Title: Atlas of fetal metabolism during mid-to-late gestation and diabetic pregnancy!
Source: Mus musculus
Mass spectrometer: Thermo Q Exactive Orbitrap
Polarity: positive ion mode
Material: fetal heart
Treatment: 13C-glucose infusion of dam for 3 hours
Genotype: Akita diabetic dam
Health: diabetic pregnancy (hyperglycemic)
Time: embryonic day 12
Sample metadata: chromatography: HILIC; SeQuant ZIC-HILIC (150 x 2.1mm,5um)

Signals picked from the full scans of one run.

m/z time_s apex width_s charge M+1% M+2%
179.010 702 5.0e3 50 - - -
244.033 702 5.0e3 32 - - -
144.138 702 4.5e3 32 - - -
212.180 705 1.7e4 14 - - -
561.944 705 7.4e3 21 - - -
314.179 705 4.4e3 28 - - -
523.998 709 1.2e5 32 1 17 11
545.981 709 2.5e4 24 - - -
212.019 709 1.0e4 14 - - -
273.960 709 7.8e3 63 - - -
562.993 709 7.1e3 21 - - -
302.917 709 5.8e3 39 - - -
215.076 709 5.6e3 53 - - -
246.922 709 4.3e3 14 - - -
212.176 712 2.6e4 39 - - -
563.977 712 1.6e4 28 - - -
322.910 712 6.7e3 35 - - -
405.199 712 6.1e3 80 - - -
262.238 712 6.1e3 91 - - -
325.160 716 1.6e5 25 1 15 -
347.142 716 3.9e4 25 - - -
487.213 716 1.7e4 21 - - -
229.154 716 1.0e4 38 - - -
147.106 720 7.5e4 24 - - -
326.238 720 1.5e4 27 - - -
204.134 720 9.3e3 14 - - -
220.178 720 6.3e3 45 - - -
316.162 720 6.1e3 38 - - -
213.123 720 5.7e3 56 - - -
156.138 720 5.4e3 34 - - -
147.118 723 8.9e4 21 - - -
146.165 723 5.6e4 515 1 10 -
84.081 723 5.4e4 14 - - -
147.137 723 4.6e4 17 - - -
320.218 723 4.1e4 31 1 30 16
231.069 723 4.1e4 34 - - -
147.124 723 3.4e4 24 - - -
147.103 723 2.6e4 24 - - -
147.101 723 2.5e4 27 - - -
212.137 723 2.3e4 38 - - -
670.103 723 2.1e4 24 - - -
345.049 723 1.8e4 24 - - -
249.067 723 1.6e4 34 - - -
324.063 723 1.5e4 31 - - -
289.041 723 1.2e4 31 - - -
169.087 723 9.8e3 51 - - -
228.119 723 9.3e3 17 - - -
346.045 723 8.2e3 20 - - -
377.162 723 7.9e3 13 - - -
385.029 723 7.8e3 21 - - -
146.118 723 7.8e3 300 - - -
299.258 723 6.7e3 104 - - -
187.096 723 6.7e3 231 - - -
115.076 723 6.5e3 73 - - -
148.110 727 1.1e5 24 - - -
315.200 727 9.1e4 17 1 16 -
185.069 727 7.4e4 24 - - -
212.128 727 6.4e4 44 - - -
331.165 727 5.5e4 24 - - -
337.182 727 5.4e4 21 1 12 -
209.075 727 4.8e4 34 - - -
315.187 727 4.5e4 24 1 17 14
267.071 727 4.4e4 27 - - -
359.164 727 4.0e4 24 - - -
129.102 727 3.6e4 24 - - -
207.051 727 3.0e4 27 - - -
353.147 727 3.0e4 24 - - -
363.046 727 2.3e4 27 - - -
337.169 727 2.2e4 20 - - -
477.270 727 2.1e4 17 - - -
317.218 727 2.1e4 24 - - -
402.164 727 2.0e4 24 - - -
340.190 727 1.9e4 17 - - -
435.159 727 1.6e4 17 - - -
285.069 727 1.6e4 27 - - -
347.074 727 1.5e4 34 - - -
311.035 727 1.5e4 24 - - -
475.169 727 1.4e4 13 - - -
429.142 727 1.4e4 20 - - -
423.183 727 1.3e4 31 - - -
469.015 727 1.3e4 27 - - -
212.078 727 1.2e4 89 - - -
380.182 727 1.1e4 17 - - -
654.108 727 1.1e4 24 - - -
195.091 727 1.0e4 17 - - -
112.076 727 9.9e3 27 - - -
396.147 727 9.2e3 24 - - -
427.040 727 9.1e3 20 - - -
247.043 727 8.2e3 20 - - -
243.137 727 8.2e3 55 - - -
130.070 727 8.1e3 17 - - -
416.028 727 7.8e3 24 - - -
128.071 727 7.6e3 96 - - -
200.128 727 7.2e3 114 - - -
253.133 727 7.1e3 24 - - -
380.170 727 6.9e3 14 - - -
195.065 727 6.7e3 34 - - -
370.233 727 6.3e3 189 - - -
191.103 730 9.1e4 24 - - -
267.113 730 8.4e4 27 1 11 -
226.086 730 7.3e4 27 - - -
289.053 730 4.6e4 31 - - -
210.109 730 4.5e4 27 - - -
251.135 730 4.3e4 34 - - -
147.064 730 4.3e4 21 - - -
147.087 730 3.3e4 21 - - -
174.124 730 3.1e4 24 - - -
225.052 730 2.9e4 34 - - -
369.056 730 2.5e4 27 - - -
413.164 730 2.3e4 24 - - -
207.092 730 2.1e4 27 - - -
267.059 730 1.8e4 34 - - -
244.097 730 1.6e4 27 - - -
212.051 730 1.5e4 20 - - -
225.090 730 1.2e4 24 - - -
447.033 730 1.2e4 20 - - -
201.160 730 9.3e3 317 - - -
351.045 730 8.5e3 20 - - -
211.072 730 8.4e3 24 - - -
170.092 730 8.1e3 20 - - -
449.022 730 7.6e3 17 - - -
177.055 730 7.5e3 287 - - -
150.027 730 6.7e3 38 - - -
174.149 730 6.5e3 45 - - -
457.141 730 6.2e3 13 - - -
153.128 730 5.6e3 27 - - -
216.196 730 5.5e3 42 - - -
147.133 733 1.2e5 14 1 8 -
147.119 733 9.2e4 20 - - -
147.095 733 8.4e4 28 - - -
147.121 733 3.2e4 20 - - -
173.109 733 2.6e4 31 - - -
147.126 733 2.5e4 24 - - -
147.099 733 1.9e4 31 - - -
273.068 733 1.3e4 24 - - -
283.036 733 1.2e4 31 - - -
291.024 733 1.0e4 34 - - -
431.012 733 9.2e3 27 - - -
229.074 733 8.3e3 27 - - -
251.054 733 6.8e3 81 - - -
387.030 733 6.5e3 24 - - -
266.079 737 4.5e4 34 - - -
305.018 737 8.7e3 27 - - -
212.075 740 1.9e4 90 - - -
151.087 740 5.5e3 27 - - -
212.116 743 1.5e4 89 - - -
212.178 743 1.4e4 20 - - -
135.081 743 7.8e3 184 - - -
142.123 743 6.4e3 341 - - -
216.160 743 5.9e3 193 - - -
144.138 743 5.6e3 217 - - -
100.040 743 5.6e3 161 - - -
468.182 747 6.2e4 17 1 23 -
490.165 747 1.6e4 17 - - -
173.129 747 9.0e3 213 - - -
354.285 747 7.5e3 111 - - -
288.195 747 7.1e3 217 - - -
200.164 747 6.6e3 217 - - -
184.133 747 6.6e3 193 - - -
246.243 747 5.1e3 44 - - -
164.067 750 1.0e5 277 - - -
366.040 750 9.6e4 20 1 12 -
360.032 750 6.7e4 17 1 13 -
304.066 750 5.6e4 17 - - -
665.128 750 5.2e4 17 - - -
555.147 750 4.6e4 17 - - -
401.050 750 3.5e4 20 - - -
385.073 750 2.9e4 20 - - -
70.065 750 2.5e4 17 - - -
660.172 750 2.3e4 10 - - -
339.103 750 2.2e4 17 - - -
175.152 750 2.1e4 31 - - -
407.054 750 2.0e4 20 - - -
257.149 750 2.0e4 247 - - -
425.140 750 2.0e4 14 - - -
286.056 750 1.6e4 10 - - -
212.071 750 1.5e4 82 - - -
348.073 750 1.4e4 20 - - -
464.018 750 1.4e4 17 - - -
445.013 750 1.2e4 17 - - -
194.045 750 1.1e4 14 - - -
382.014 750 1.1e4 20 - - -
238.180 750 1.0e4 293 - - -
426.049 750 1.0e4 20 - - -
124.041 750 1.0e4 239 - - -
384.221 750 8.4e3 75 - - -
280.935 750 7.7e3 83 - - -
74.024 750 7.2e3 14 - - -
226.180 750 6.0e3 137 - - -
172.112 750 5.8e3 30 - - -
166.050 750 4.9e3 30 - - -
386.206 753 9.5e4 24 1 17 -
388.022 753 2.4e4 20 - - -
295.077 753 2.3e4 24 - - -
423.032 753 2.2e4 20 - - -
518.171 753 2.2e4 17 - - -
496.188 753 1.1e4 14 - - -
196.118 753 9.7e3 401 - - -
421.321 753 7.8e3 152 - - -
300.928 753 7.4e3 70 - - -
